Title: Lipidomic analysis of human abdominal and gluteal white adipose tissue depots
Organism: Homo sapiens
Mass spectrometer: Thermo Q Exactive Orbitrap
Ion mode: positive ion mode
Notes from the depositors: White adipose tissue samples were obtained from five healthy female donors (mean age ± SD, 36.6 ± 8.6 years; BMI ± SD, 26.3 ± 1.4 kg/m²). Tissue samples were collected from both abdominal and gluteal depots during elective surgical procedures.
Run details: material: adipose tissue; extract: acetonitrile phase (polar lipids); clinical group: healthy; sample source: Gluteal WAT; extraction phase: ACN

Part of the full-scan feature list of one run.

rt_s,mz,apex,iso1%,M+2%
261,255.196,6.3e4,-,-
264,537.273,5.5e5,-,-
264,601.441,4.0e5,80,-
264,427.390,3.2e5,-,-
264,372.348,1.9e5,-,-
264,420.297,5.9e4,-,-
264,252.218,4.8e4,-,-
264,442.126,4.4e4,-,-
266,579.428,4.3e5,69,-
266,352.247,1.5e5,-,-
266,368.220,8.1e4,-,-
269,302.233,5.9e4,-,-
272,557.415,4.8e5,53,-
272,308.280,6.3e4,-,-
274,535.402,3.6e5,78,-
274,282.280,2.2e5,-,-
274,434.321,1.4e5,-,-
274,314.306,9.2e4,-,-
277,513.389,4.0e5,57,-
277,546.354,2.9e5,-,-
277,453.344,6.2e4,-,-
277,545.462,5.5e4,-,-
277,453.326,5.2e4,-,-
280,364.343,4.1e5,-,-
280,363.293,3.4e5,22,-
280,347.316,2.6e5,-,-
280,414.184,1.1e5,-,-
280,385.235,8.1e4,-,-
280,398.327,7.4e4,-,-
280,376.270,5.0e4,-,-
282,491.376,3.1e5,59,-
282,412.416,1.8e5,-,-
282,259.170,1.8e5,-,-
282,393.291,1.7e5,-,-
282,964.717,7.4e4,-,-
282,306.243,6.1e4,-,-
282,514.879,5.4e4,-,-
282,521.383,5.3e4,-,-
282,363.311,4.6e4,-,-
285,469.363,2.3e5,52,-
285,408.310,1.9e5,-,-
285,920.689,7.9e4,-,-
285,476.360,6.3e4,-,-
285,452.339,6.2e4,-,-
285,257.100,5.3e4,-,-
287,325.272,9.0e4,-,-
287,442.792,6.5e4,-,-
290,303.290,1.9e5,-,-
290,447.349,1.5e5,-,-
290,876.663,1.3e5,-,-
290,554.463,1.1e5,-,-
290,592.421,6.5e4,152,-
290,634.877,6.4e4,-,-
290,544.424,6.1e4,-,-
293,409.311,2.5e5,-,-
293,428.329,2.5e5,-,-
293,410.318,2.0e5,-,-
293,832.637,1.6e5,-,-
293,577.746,1.1e5,72,-
296,495.489,2.0e5,-,-
296,548.395,2.0e5,80,-
296,510.438,1.5e5,-,-
296,563.070,1.1e5,93,-
296,314.306,7.3e4,-,-
296,835.587,6.3e4,113,-
296,260.158,6.0e4,-,-
296,328.082,5.5e4,-,-
296,280.236,5.5e4,-,-
298,723.589,6.0e5,45,-
298,788.611,1.9e5,-,-
298,356.279,1.1e5,-,-
298,363.253,9.8e4,-,-
298,410.857,6.5e4,-,-
298,296.231,5.8e4,-,-
301,807.478,5.9e5,-,-
301,802.523,5.8e5,-,-
301,533.719,1.9e5,83,-
301,519.044,1.7e5,100,-
301,792.063,1.7e5,58,-
301,882.555,1.3e5,-,-
301,813.575,1.1e5,99,-
301,399.359,1.0e5,-,-
301,573.851,6.8e4,-,-
301,356.389,5.8e4,-,-
304,340.394,5.6e5,25,-
304,769.548,2.8e5,86,-
304,744.585,2.2e5,41,-
304,466.412,1.1e5,-,-
304,273.185,5.6e4,-,-
306,504.369,3.5e5,-,-
306,431.385,1.6e5,-,-
306,504.703,1.0e5,-,-
306,291.195,6.5e4,-,-
309,747.535,4.1e5,85,-
309,458.421,3.5e5,-,-
309,700.558,2.3e5,-,-
309,447.223,1.2e5,-,-
309,515.211,9.4e4,-,-
312,379.236,2.8e5,20,-
312,395.389,7.5e4,-,-
312,427.599,5.8e4,-,-
312,422.882,5.7e4,-,-
314,656.532,2.5e5,-,-
314,678.473,1.5e5,-,-
314,421.336,9.3e4,-,-
317,448.322,4.4e5,-,-
317,758.571,1.1e5,-,-
317,317.306,1.0e5,-,-
320,565.405,5.4e5,-,-
320,612.505,3.3e5,-,-
320,444.442,2.2e5,-,-
320,784.584,9.9e4,-,-
320,370.296,6.3e4,-,-
320,373.901,5.7e4,-,-
322,759.571,1.4e5,-,-
322,683.001,1.1e5,-,-
322,544.423,7.3e4,-,-
325,568.479,3.8e5,-,-
325,483.345,3.8e5,-,-
325,481.874,2.0e5,-,-
325,336.129,5.9e4,-,-
325,345.264,5.7e4,-,-
328,568.428,3.4e5,-,-
328,503.888,2.5e5,94,-
328,307.857,8.5e4,-,-
328,322.186,7.6e4,-,-
330,566.410,3.5e5,-,-
330,441.337,2.0e5,-,-
330,598.506,9.2e4,-,-
330,302.145,8.4e4,-,-
330,279.181,5.9e4,-,-
333,524.453,3.0e5,-,-
333,484.381,1.3e5,-,-
333,1124.827,1.3e5,53,-
333,427.266,9.6e4,-,-
333,698.594,7.7e4,-,-
333,356.353,7.1e4,-,-
336,803.545,4.6e5,50,-
336,454.293,4.1e5,26,-
336,583.379,2.4e5,-,-
336,773.484,8.7e4,-,-
336,480.369,7.5e4,-,-
338,450.359,3.2e5,-,-
338,480.427,3.1e5,-,-
338,1080.800,1.4e5,63,-
338,436.312,7.9e4,-,-
338,306.243,6.1e4,-,-
341,357.148,5.6e5,-,-
341,371.163,4.1e5,-,-
341,790.560,3.8e5,70,-
341,840.657,3.8e5,56,-
341,379.253,2.6e5,-,-
341,425.135,2.4e5,-,-
341,1036.774,2.0e5,61,-
341,439.151,2.0e5,-,-
341,481.256,1.9e5,-,-
341,385.179,1.8e5,-,-
341,310.311,1.3e5,-,-
341,365.278,1.1e5,-,-
341,261.149,1.1e5,-,-
341,405.301,9.6e4,-,-
341,817.576,9.5e4,-,-
341,294.241,7.6e4,-,-
341,260.158,7.1e4,-,-
343,554.479,6.2e5,38,-
343,266.173,4.0e5,-,-
343,788.544,3.4e5,-,-
343,845.613,2.8e5,-,-
343,992.747,2.7e5,57,-
343,343.132,2.4e5,-,-
343,437.876,1.7e5,-,-
343,474.380,1.5e5,-,-
343,814.559,1.2e5,-,-
343,659.289,1.1e5,-,-
343,311.930,1.1e5,-,-
343,490.376,8.9e4,-,-
343,641.398,8.6e4,-,-
343,259.133,8.3e4,-,-
343,287.149,7.8e4,-,-
343,464.896,6.6e4,-,-
346,774.491,5.2e5,50,-
346,259.191,3.7e5,-,-
346,436.400,2.0e5,-,-
346,688.500,1.7e5,-,-
346,385.874,1.1e5,-,-
346,369.889,1.1e5,-,-
346,341.233,7.9e4,-,-
349,402.359,4.4e5,-,-
349,767.389,2.8e5,42,-
349,948.721,2.6e5,61,-
349,783.576,1.9e5,-,-
349,399.251,1.5e5,-,-
351,477.316,5.6e5,-,-
351,461.364,4.1e5,53,-
351,676.315,3.6e5,-,-
351,521.379,2.4e5,-,-
351,417.302,1.3e5,-,-
351,519.360,1.3e5,-,-
351,389.589,9.0e4,-,-
351,370.129,7.2e4,-,-
